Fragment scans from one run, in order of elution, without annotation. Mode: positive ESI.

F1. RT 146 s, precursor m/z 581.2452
98.9768  204
131.0840  132
154.0996  120
237.0236  173
265.0214  125
291.0461  150
306.1449  115
315.1492  114
324.1550  306
361.6747  131
375.1833  285
375.2776  112
396.1719  116
396.6758  117
458.2317  127
467.2587  129
469.2079  671
470.2021  192
542.2339  999
542.7347  307
543.2312  134
581.2478  121

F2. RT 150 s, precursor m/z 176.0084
76.9978  174
86.0033  313
86.1031  24
86.9926  174
95.0089  999
95.9905  24
97.0063  84
104.0151  249
105.0087  47
107.0031  75
113.0595  35
116.0076  64
116.0892  32
117.0028  30
125.0089  41
137.0033  32
146.0071  124

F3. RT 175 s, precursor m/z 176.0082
76.9990  88
77.9876  120
86.0025  341
86.9411  23
86.9920  126
88.0001  33
95.0083  999
95.0511  27
96.0033  124
99.0046  25
104.0149  330
107.0010  59
109.9854  63
116.0050  357
118.0287  27
119.9178  22
125.0068  105
136.9980  28
146.0130  52

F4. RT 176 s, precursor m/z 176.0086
76.9972  116
86.0028  345
86.9925  106
87.9978  35
95.0089  999
96.0046  83
97.9932  29
99.0073  23
104.0139  261
105.0121  20
106.9996  61
108.0085  21
108.9954  33
116.0053  145
125.0115  87
146.0061  89

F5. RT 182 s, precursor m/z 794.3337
103.0530  286
131.0464  307
151.0373  579
159.0422  80
163.0730  426
164.0761  110
167.0704  129
176.0429  89
191.0690  999
192.0721  99
205.0859  356
233.0795  394
245.0430  80
297.1115  160
307.0941  278
311.1265  110
314.1169  167
315.1216  324
339.1196  742
340.1269  120
357.1298  895
358.1290  142

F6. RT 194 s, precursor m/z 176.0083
76.9988  77
77.9604  43
77.9883  69
81.9932  42
86.0034  601
86.0613  36
86.9928  105
87.0117  41
95.0080  999
97.0086  54
97.9921  37
98.9847  43
104.0142  494
107.0055  56
107.9871  42
108.0103  58
109.9719  37
116.0043  262
118.0010  62
118.9902  50
120.9608  36
146.0047  108

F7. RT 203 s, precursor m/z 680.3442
229.0900  105
247.0955  175
289.1458  87
315.1659  115
331.1901  379
338.1459  88
347.6520  89
351.1638  112
353.1682  168
359.1684  206
362.1098  113
368.1803  191
380.1163  298
422.1477  122
423.1689  256
515.2576  999
515.7554  289
516.2636  151
516.7585  86
524.2645  228
524.7768  98
675.2753  98

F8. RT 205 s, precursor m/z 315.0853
84.0200  91
90.0419  71
112.0139  71
113.0173  69
133.0597  189
140.0069  119
168.0051  439
170.9998  42
183.0268  405
229.0495  109
231.0280  43
233.2314  58
237.1183  108
257.0231  76
272.0661  416
272.2324  59
273.0635  85
273.1451  63
300.0663  435
301.0807  143
307.0889  37
315.0883  999

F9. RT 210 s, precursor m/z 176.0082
76.9987  34
77.9201  45
77.9890  114
78.9826  45
79.0227  28
86.0027  368
86.0381  44
86.9953  96
95.0085  999
96.0007  150
99.0040  57
104.0148  467
107.0005  69
107.9879  78
108.0121  31
109.9917  90
116.0033  293
116.9935  32
117.9995  34
125.0100  92
146.0073  214
156.9812  26

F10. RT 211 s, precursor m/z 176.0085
72.9942  45
76.9984  282
77.9907  35
79.0215  30
85.9769  46
86.0040  397
86.9959  41
95.0081  999
95.0619  32
95.9985  61
97.0066  61
97.9942  24
100.0075  42
104.0123  379
106.9903  49
107.9927  101
109.0258  86
116.0059  319
117.0022  31
120.0009  33
137.0056  27
146.0103  91

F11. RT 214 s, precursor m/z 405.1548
93.0748  43
114.0860  52
201.0538  84
202.0571  56
228.0415  66
229.0509  218
243.0747  95
244.0744  115
256.0751  66
257.0436  379
258.0491  145
271.0567  111
272.0669  999
272.1261  52
273.0771  347
284.0409  107
287.0965  485
288.0979  79
299.0576  880
300.0646  113
331.0819  119
381.0882  50

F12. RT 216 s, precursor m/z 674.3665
135.0806  38
163.0749  48
211.0769  22
223.1111  54
227.0704  21
241.1221  50
251.1069  96
252.1109  21
254.0952  49
259.1335  66
269.1175  179
270.1209  22
271.0995  29
286.1208  30
287.1292  175
288.1334  33
301.1806  61
329.1765  999
330.1805  146
512.2381  26

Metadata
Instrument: Maxis II HD Bruker q-TOF
Run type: standard
Data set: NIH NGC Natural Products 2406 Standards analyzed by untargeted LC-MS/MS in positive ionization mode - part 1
